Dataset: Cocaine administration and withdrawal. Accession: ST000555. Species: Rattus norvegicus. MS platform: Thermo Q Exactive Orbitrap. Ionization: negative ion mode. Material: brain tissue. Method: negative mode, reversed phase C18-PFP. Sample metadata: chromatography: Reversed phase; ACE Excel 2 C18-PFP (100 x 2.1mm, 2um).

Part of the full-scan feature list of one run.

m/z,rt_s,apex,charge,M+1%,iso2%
308.4,371,5.7e3,-,-,-
859.7,371,2.7e4,-,-,-
930.3,371,2.2e4,-,-,-
606.1,371,1.2e4,-,-,-
394.4,371,1.1e4,-,-,-
997.2,371,1.1e4,1,61,-
692.7,371,9.9e3,1,44,-
720.7,371,9.1e3,-,-,-
651.8,371,8.6e3,-,-,-
631.1,371,8.6e3,-,-,-
812.7,371,8.0e3,-,-,-
776.6,371,7.5e3,-,-,-
563.7,371,6.7e3,-,-,-
926.6,372,3.6e4,-,-,-
901.3,372,3.5e4,-,-,-
842.0,372,2.3e4,-,-,-
885.0,372,1.9e4,-,-,-
958.5,372,1.8e4,-,-,-
969.3,372,1.1e4,-,-,-
662.6,372,8.5e3,-,-,-
856.7,372,8.0e3,-,-,-
999.7,372,7.8e3,-,-,-
965.9,372,7.5e3,-,-,-
681.6,372,7.0e3,-,-,-
751.5,372,6.8e3,-,-,-
894.6,372,6.4e3,-,-,-
618.6,372,6.3e3,-,-,-
747.4,372,5.8e3,-,-,-
916.3,372,2.9e4,-,-,-
959.0,372,2.6e4,-,-,-
980.7,372,2.3e4,-,-,-
929.9,372,2.2e4,-,-,-
905.3,372,1.9e4,-,-,-
773.6,372,1.8e4,1,74,-
878.1,372,1.6e4,-,-,-
947.5,372,1.4e4,-,-,-
607.7,372,1.3e4,-,-,-
913.1,372,1.1e4,-,-,-
932.1,372,1.1e4,-,-,-
770.5,372,9.3e3,-,-,-
911.4,372,9.2e3,-,-,-
987.8,372,9.0e3,-,-,-
960.9,372,8.6e3,-,-,-
919.2,372,8.2e3,-,-,-
963.2,372,7.7e3,-,-,-
740.4,372,7.6e3,-,-,-
809.2,372,6.8e3,-,-,-
671.4,372,6.3e3,-,-,-
437.5,372,6.1e3,-,-,-
625.3,372,5.9e3,-,-,-
914.5,373,2.2e4,-,-,-
928.4,373,1.9e4,-,-,-
865.1,373,1.6e4,-,-,-
938.3,373,1.5e4,-,-,-
943.7,373,1.3e4,-,-,-
945.2,373,1.2e4,-,-,-
872.7,373,1.0e4,-,-,-
698.5,373,1.0e4,-,-,-
966.8,373,9.7e3,-,-,-
797.5,373,7.9e3,-,-,-
580.9,373,7.7e3,-,-,-
881.7,373,7.2e3,-,-,-
882.5,373,6.9e3,-,-,-
868.8,373,6.5e3,-,-,-
670.5,373,6.2e3,-,-,-
687.6,373,3.4e4,1,61,-
821.5,373,3.1e4,1,66,-
632.6,373,1.9e4,-,-,-
842.3,373,1.9e4,-,-,-
981.1,373,1.8e4,1,61,-
441.3,373,1.6e4,-,-,-
940.1,373,1.1e4,-,-,-
714.6,373,1.1e4,-,-,-
998.9,373,8.2e3,-,-,-
971.6,373,8.0e3,-,-,-
796.1,373,7.3e3,-,-,-
908.8,373,6.9e3,-,-,-
821.7,374,3.5e4,1,58,-
915.3,374,2.1e4,-,-,-
890.5,374,2.1e4,-,-,-
633.6,374,1.6e4,-,-,-
958.0,374,1.4e4,-,-,-
425.4,374,1.3e4,-,-,-
984.9,374,9.4e3,-,-,-
825.8,374,8.5e3,-,-,-
916.9,374,7.9e3,-,-,-
442.4,374,7.7e3,-,-,-
951.9,374,7.1e3,-,-,-
907.3,374,6.4e3,-,-,-
593.5,374,6.3e3,-,-,-
318.6,374,5.7e3,-,-,-
939.3,374,2.4e4,1,40,-
878.4,374,1.7e4,-,-,-
959.9,374,1.6e4,-,-,-
945.9,374,1.4e4,-,-,-
968.9,374,1.3e4,-,-,-
927.7,374,1.2e4,-,-,-
810.9,374,1.2e4,-,-,-
950.2,374,1.2e4,1,73,-
895.6,374,1.1e4,-,-,-
982.7,374,9.9e3,1,88,-
966.2,374,9.6e3,-,-,-
935.9,374,8.3e3,-,-,-
326.9,374,7.4e3,-,-,-
992.1,374,7.1e3,-,-,-
591.3,374,7.0e3,-,-,-
973.8,374,6.9e3,-,-,-
753.5,374,6.6e3,-,-,-
880.6,374,5.7e3,-,-,-
757.4,374,5.6e3,-,-,-
896.8,374,3.5e4,1,59,-
398.7,374,3.5e4,-,-,-
660.9,374,3.4e4,-,-,-
728.7,374,2.1e4,-,-,-
712.5,374,2.0e4,1,47,-
946.1,374,1.7e4,-,-,-
843.1,374,1.4e4,-,-,-
964.2,374,1.0e4,1,58,-
866.3,374,6.9e3,-,-,-
772.1,374,6.7e3,-,-,-
954.1,374,6.7e3,1,69,-
696.5,374,6.5e3,-,-,-
922.1,374,6.2e3,-,-,-
355.0,375,2.5e4,-,-,-
398.3,375,2.4e4,-,-,-
959.3,375,1.8e4,-,-,-
898.7,375,1.6e4,-,-,-
356.1,375,1.5e4,-,-,-
899.8,375,1.5e4,-,-,-
994.1,375,1.4e4,-,-,-
857.3,375,1.2e4,-,-,-
656.7,375,1.0e4,-,-,-
984.2,375,1.0e4,-,-,-
835.5,375,9.6e3,-,-,-
997.8,375,8.3e3,-,-,-
988.1,375,7.7e3,-,-,-
709.5,375,6.8e3,-,-,-
690.6,375,6.6e3,-,-,-
676.9,375,6.5e3,-,-,-
322.3,375,5.7e3,-,-,-
942.2,375,5.7e3,-,-,-
674.1,375,9.6e3,-,-,-
991.1,375,8.7e3,-,-,-
977.4,375,8.4e3,-,-,-
995.4,375,7.6e3,-,-,-
334.8,376,3.2e4,-,-,-
189.0,376,1.1e4,-,-,-
754.8,376,7.8e3,-,-,-
869.2,376,7.0e3,-,-,-
643.4,376,5.6e3,-,-,-
933.5,376,5.6e3,-,-,-
356.7,376,3.4e4,1,9,-
484.6,376,3.1e4,1,11,10
440.6,376,2.8e4,-,-,-
824.8,376,2.0e4,-,-,-
612.8,376,1.8e4,1,21,-
115.0,376,1.8e4,1,13,-
506.9,376,1.4e4,1,18,20
378.7,376,1.4e4,-,-,-
286.9,376,1.2e4,-,-,-
454.6,376,1.2e4,-,-,-
802.5,376,7.0e3,1,67,-
936.7,376,5.8e3,-,-,-
568.1,376,5.6e3,-,-,-
250.7,377,2.4e4,-,-,-
272.8,377,1.8e4,-,-,-
144.9,377,1.6e4,-,-,-
228.8,377,1.6e4,-,-,-
440.0,377,1.0e4,-,-,-
167.0,377,9.6e3,1,15,-
264.6,377,8.4e3,-,-,-
389.8,377,7.6e3,-,-,-
348.7,377,7.5e3,-,-,-
206.9,377,6.5e3,-,-,-
654.7,377,5.7e3,-,-,-
590.6,377,9.8e3,-,-,-
436.9,377,6.3e3,-,-,-
101.0,378,1.4e4,-,-,-
416.9,378,6.5e3,-,-,-
350.7,381,6.0e3,-,-,-
